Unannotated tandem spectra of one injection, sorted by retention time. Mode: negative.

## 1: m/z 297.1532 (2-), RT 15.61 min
| m/z | rel. int. |
|---|---|
| 61.0068 | 3 |
| 66.3186 | 2 |
| 106.6999 | 2 |
| 129.5971 | 2 |
| 148.3295 | 2 |
| 183.0117 | 8 |
| 183.1382 | 3 |
| 228.9890 | 3 |
| 248.9949 | 3 |
| 256.0272 | 2 |
| 256.9843 | 6 |
| 272.3698 | 2 |
| 276.9873 | 4 |
| 297.1529 | 100 |

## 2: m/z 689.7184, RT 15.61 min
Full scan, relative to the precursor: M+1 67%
| m/z | rel. int. |
|---|---|
| 61.0020 | 89 |
| 61.0057 | 100 |
| 140.0136 | 67 |
| 230.1815 | 68 |
| 302.2422 | 88 |
| 343.3315 | 77 |
| 484.3831 | 82 |
| 689.7156 | 87 |

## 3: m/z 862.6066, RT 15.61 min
| m/z | rel. int. |
|---|---|
| 85.0440 | 56 |
| 213.0141 | 100 |
| 300.1769 | 60 |
| 301.3600 | 51 |
| 302.2322 | 84 |

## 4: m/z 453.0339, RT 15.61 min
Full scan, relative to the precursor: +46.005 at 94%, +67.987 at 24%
| m/z | rel. int. |
|---|---|
| 61.0050 | 12 |
| 112.9849 | 9 |
| 129.8301 | 7 |
| 143.0110 | 22 |
| 190.2238 | 7 |
| 213.0143 | 48 |
| 239.0121 | 7 |
| 453.0336 | 100 |

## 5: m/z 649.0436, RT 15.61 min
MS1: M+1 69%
| m/z | rel. int. |
|---|---|
| 61.0031 | 25 |
| 151.0029 | 13 |
| 302.1919 | 29 |
| 360.6640 | 17 |
| 435.0180 | 13 |
| 482.7333 | 13 |
| 649.0421 | 100 |

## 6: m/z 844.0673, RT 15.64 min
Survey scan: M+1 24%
| m/z | rel. int. |
|---|---|
| 61.0022 | 100 |
| 61.0053 | 62 |
| 147.3687 | 62 |
| 169.6849 | 74 |
| 227.5798 | 57 |
| 288.3712 | 63 |
| 641.4349 | 61 |

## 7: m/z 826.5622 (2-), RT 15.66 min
| m/z | rel. int. |
|---|---|
| 61.0058 | 97 |
| 61.0092 | 57 |
| 64.6609 | 46 |
| 101.8757 | 40 |
| 185.3007 | 46 |
| 220.1572 | 44 |
| 255.2305 | 51 |
| 302.1901 | 100 |
| 303.2328 | 61 |
| 567.8873 | 49 |
| 606.7764 | 46 |
| 649.1740 | 53 |
| 703.2786 | 71 |

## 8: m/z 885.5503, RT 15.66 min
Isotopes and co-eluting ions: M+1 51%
| m/z | rel. int. |
|---|---|
| 81.0073 | 26 |
| 117.6170 | 28 |
| 216.6313 | 100 |
| 263.8107 | 26 |
| 302.2958 | 33 |

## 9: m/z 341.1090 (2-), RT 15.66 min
| m/z | rel. int. |
|---|---|
| 59.0127 | 53 |
| 61.0055 | 20 |
| 71.0126 | 40 |
| 89.0232 | 100 |
| 101.0232 | 26 |
| 106.6895 | 10 |
| 113.0232 | 18 |
| 119.0340 | 38 |
| 179.0550 | 17 |
| 254.9847 | 12 |
| 290.9870 | 12 |
| 300.9905 | 19 |
| 302.1897 | 11 |
| 320.9954 | 9 |

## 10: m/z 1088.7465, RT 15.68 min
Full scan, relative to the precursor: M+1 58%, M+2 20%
| m/z | rel. int. |
|---|---|
| 77.0253 | 23 |
| 94.0270 | 23 |
| 101.0708 | 38 |
| 143.1180 | 68 |
| 155.0820 | 61 |
| 157.1339 | 28 |
| 186.1243 | 46 |
| 197.1296 | 100 |
| 217.9573 | 56 |
| 256.2040 | 41 |
| 268.8883 | 25 |
| 508.3478 | 40 |
| 792.5294 | 29 |
| 1088.7548 | 53 |

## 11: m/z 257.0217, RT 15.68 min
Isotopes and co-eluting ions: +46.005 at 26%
| m/z | rel. int. |
|---|---|
| 140.9938 | 8 |
| 209.0025 | 12 |
| 213.0140 | 100 |
| 216.9892 | 31 |
| 217.0100 | 9 |
| 218.8421 | 16 |
| 221.8421 | 11 |
| 228.9884 | 16 |
| 236.9970 | 12 |
| 257.0209 | 61 |

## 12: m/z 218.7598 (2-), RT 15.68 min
| m/z | rel. int. |
|---|---|
| 58.7258 | 11 |
| 60.8835 | 27 |
| 105.1907 | 12 |
| 111.0328 | 16 |
| 132.9897 | 16 |
| 154.9905 | 16 |
| 170.9868 | 24 |
| 178.9919 | 50 |
| 190.9908 | 15 |
| 198.9819 | 60 |
| 198.9991 | 37 |
| 215.2955 | 100 |
| 216.3546 | 12 |

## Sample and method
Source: Mus musculus
Acquired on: Thermo Q Exactive HF-X Orbitrap
Preparation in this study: Flash-frozen liver crushed, extracted with water/methanol/MTBE with EquiSplash internal standard, reconstituted in IPA; RP C18 BEH LC, positive/negative switching, top 5 DDA on Q Exactive.
Strain: C57BL/6J
Extract: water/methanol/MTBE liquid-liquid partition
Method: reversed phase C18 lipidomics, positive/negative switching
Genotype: p53 K316P mutant
Material: liver
Data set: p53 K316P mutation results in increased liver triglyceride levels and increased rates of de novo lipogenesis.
